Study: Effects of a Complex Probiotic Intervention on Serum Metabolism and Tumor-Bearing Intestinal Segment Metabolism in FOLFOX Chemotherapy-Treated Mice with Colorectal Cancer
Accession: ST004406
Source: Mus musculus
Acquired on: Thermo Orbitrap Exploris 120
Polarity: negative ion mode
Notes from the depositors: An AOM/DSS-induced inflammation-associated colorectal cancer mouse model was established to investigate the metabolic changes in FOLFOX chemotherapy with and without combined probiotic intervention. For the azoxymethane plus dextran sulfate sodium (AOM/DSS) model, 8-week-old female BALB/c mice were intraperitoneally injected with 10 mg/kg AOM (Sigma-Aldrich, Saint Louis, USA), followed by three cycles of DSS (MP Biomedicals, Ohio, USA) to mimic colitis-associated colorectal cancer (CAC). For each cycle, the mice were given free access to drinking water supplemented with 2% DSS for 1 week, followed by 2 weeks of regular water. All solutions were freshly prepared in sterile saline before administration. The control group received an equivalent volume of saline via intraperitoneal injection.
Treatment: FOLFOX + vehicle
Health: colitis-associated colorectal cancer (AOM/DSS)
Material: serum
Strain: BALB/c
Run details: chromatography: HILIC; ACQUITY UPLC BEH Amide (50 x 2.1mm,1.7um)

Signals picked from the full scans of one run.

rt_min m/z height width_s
1.26 927.673 2.3e5 18
1.26 288.921 2.3e5 7
1.26 217.029 2.3e5 9
1.26 394.102 2.1e5 27
1.26 246.080 2.1e5 7
1.26 277.013 2.1e5 5
1.26 497.657 2.0e5 30
1.26 841.997 2.0e5 22
1.26 199.001 2.0e5 10
1.26 198.953 1.8e5 9
1.26 781.671 1.8e5 13
1.26 212.032 1.7e5 8
1.26 201.034 1.7e5 5
1.26 840.326 1.6e5 7
1.26 294.178 1.6e5 5
1.26 243.027 1.5e5 7
1.26 196.001 1.5e5 6
1.26 327.253 1.4e5 5
1.26 460.991 1.3e5 12
1.26 106.980 1.2e5 5
1.27 839.334 5.4e5 30
1.27 694.665 4.3e5 22
1.27 165.837 3.4e5 21
1.27 834.009 3.0e5 16
1.27 498.989 3.0e5 13
1.27 132.867 2.9e5 22
1.27 498.324 2.9e5 15
1.27 1031.682 2.4e5 28
1.27 1019.271 2.2e5 4
1.27 928.340 2.1e5 21
1.27 657.998 1.9e5 17
1.27 225.023 1.8e5 3
1.27 305.008 1.7e5 7
1.27 198.017 1.7e5 10
1.27 516.656 1.6e5 23
1.27 1047.353 1.5e5 9
1.27 396.102 1.2e5 14
1.28 836.673 7.6e5 30
1.28 695.996 4.0e5 30
1.28 1048.018 2.6e5 21
1.28 782.338 2.5e5 29
1.28 499.654 2.3e5 30
1.28 765.336 1.8e5 29
1.28 517.988 1.7e5 23
1.28 356.981 1.6e5 19
1.28 1049.683 1.3e5 10
1.29 257.077 1.6e6 5
1.29 293.053 8.8e5 5
1.29 295.050 3.3e5 5
1.29 229.000 3.1e5 13
1.29 125.990 2.8e5 11
1.29 784.002 2.7e5 28
1.29 157.027 2.6e5 5
1.29 945.340 2.4e5 31
1.29 876.001 2.4e5 12
1.29 641.662 2.4e5 23
1.29 1077.016 2.2e5 21
1.29 786.996 2.1e5 29
1.29 730.499 2.1e5 16
1.29 981.007 1.9e5 17
1.29 205.028 1.7e5 19
1.29 979.010 1.7e5 7
1.29 804.666 1.2e5 6
1.29 409.985 1.2e5 11
1.30 872.675 4.0e5 16
1.30 1035.011 3.1e5 29
1.30 1172.767 2.0e5 24
1.30 941.013 1.7e5 13
1.30 1020.007 1.4e5 25
1.30 732.496 1.2e5 11
1.30 818.339 1.2e5 7
1.31 182.949 2.7e5 16
1.31 977.347 2.5e5 29
1.31 642.327 1.9e5 25
1.31 1063.764 1.4e5 15
1.32 838.003 1.1e6 30
1.32 1052.678 5.2e5 29
1.32 926.342 2.7e5 12
1.32 1051.679 2.0e5 29
1.32 1065.763 1.9e5 25
1.32 933.753 1.7e5 15
1.32 838.746 1.5e5 7
1.32 876.667 1.4e5 7
1.33 836.006 8.0e5 30
1.33 695.330 5.1e5 29
1.33 942.012 4.2e5 26
1.33 144.969 3.0e5 29
1.33 89.969 3.0e5 30
1.33 784.334 2.8e5 29
1.33 932.256 2.6e5 16
1.33 1185.519 2.3e5 21
1.33 839.666 1.2e5 8
1.33 303.978 1.0e5 7
1.34 142.972 8.5e5 30
1.34 979.344 4.7e5 29
1.34 766.001 2.1e5 24
1.34 125.946 2.1e5 19
1.34 803.999 1.8e5 29
1.34 642.993 1.7e5 16
1.34 929.261 1.7e5 16
1.34 355.983 1.6e5 9
1.34 1015.010 1.5e5 7
1.34 731.332 1.4e5 12
1.34 515.325 1.4e5 6
1.34 354.984 1.3e5 9
1.34 604.994 1.2e5 5
1.34 692.001 1.1e5 7
1.34 464.985 1.0e5 8
1.36 1016.677 5.0e5 29
1.36 930.759 3.0e5 11
1.36 1011.262 2.4e5 25
1.36 1103.018 1.9e5 22
1.36 605.660 1.7e5 7
1.36 328.483 1.5e5 21
1.36 730.666 1.4e5 7
1.36 500.986 1.3e5 4
1.36 782.004 1.3e5 5
1.36 588.658 1.2e5 5
1.37 871.342 2.5e5 21
1.37 515.991 2.1e5 14
1.37 676.996 1.9e5 10
1.37 678.328 1.4e5 18
1.38 229.047 9.2e5 8
1.38 1014.013 4.0e5 29
1.38 944.756 3.2e5 19
1.38 231.045 3.1e5 8
1.38 692.668 2.0e5 29
1.38 892.004 1.8e5 11
1.38 1025.013 1.3e5 7
1.38 949.002 9.2e4 5
1.39 1050.015 6.6e5 29
1.39 835.008 2.2e5 30
1.39 553.323 1.8e5 9
1.39 676.331 1.4e5 11
1.40 729.001 1.4e5 10
1.40 782.504 1.3e5 7
1.40 1092.760 1.3e5 6
1.40 767.997 1.1e5 7
1.41 978.679 4.5e5 29
1.41 892.505 1.8e5 19
1.41 1053.677 1.3e5 5
1.41 1132.014 1.1e5 6
1.41 947.752 1.1e5 5
1.42 140.975 8.9e5 31
1.42 837.004 5.7e5 29
1.42 1014.681 5.3e5 29
1.42 783.003 4.2e5 29
1.42 181.036 4.2e5 5
1.42 696.661 3.3e5 30
1.42 1078.014 3.1e5 20
1.42 731.997 2.6e5 28
1.42 1054.675 2.5e5 29
1.42 1049.018 2.0e5 28
1.42 903.259 1.7e5 23
1.42 496.992 1.5e5 9
1.42 948.503 1.4e5 12
1.42 108.919 1.3e5 10
1.42 1170.272 1.3e5 9
1.42 1025.512 1.2e5 9
1.42 106.922 1.2e5 13
1.42 1013.010 1.2e5 5
1.42 1066.261 1.2e5 3
1.42 819.671 1.1e5 6
1.43 946.006 8.1e5 25
1.43 785.000 4.9e5 29
1.43 942.510 4.8e5 25
1.43 87.972 4.5e5 30
1.43 1018.008 4.2e5 29
1.43 693.999 4.2e5 21
1.43 982.673 3.3e5 27
1.43 251.078 2.8e5 5
1.43 945.256 2.7e5 29
1.43 918.503 2.4e5 12
1.43 917.009 2.3e5 27
1.43 835.506 2.3e5 29
1.43 784.501 2.1e5 21
1.43 462.988 2.0e5 27
1.43 1012.685 2.0e5 25
1.43 1171.269 1.9e5 27
1.43 518.279 1.7e5 9
1.43 339.057 1.6e5 4
1.43 677.663 1.5e5 16
1.43 1159.018 1.3e5 13
1.43 1092.261 1.2e5 5
1.43 914.515 1.2e5 5
1.43 929.672 1.1e5 11
1.44 809.534 9.0e5 12
1.44 496.295 5.8e5 9
1.44 838.504 4.5e5 16
1.44 982.007 4.3e5 29
1.44 932.755 2.2e5 25
1.44 1104.016 2.2e5 25
1.44 313.237 1.6e5 8
1.44 551.326 1.5e5 4
1.44 1186.020 1.4e5 17
1.44 979.012 1.4e5 9
1.44 1017.674 1.3e5 11
1.44 607.658 9.7e4 5
1.46 1051.346 6.7e5 29
1.46 1034.344 3.5e5 29
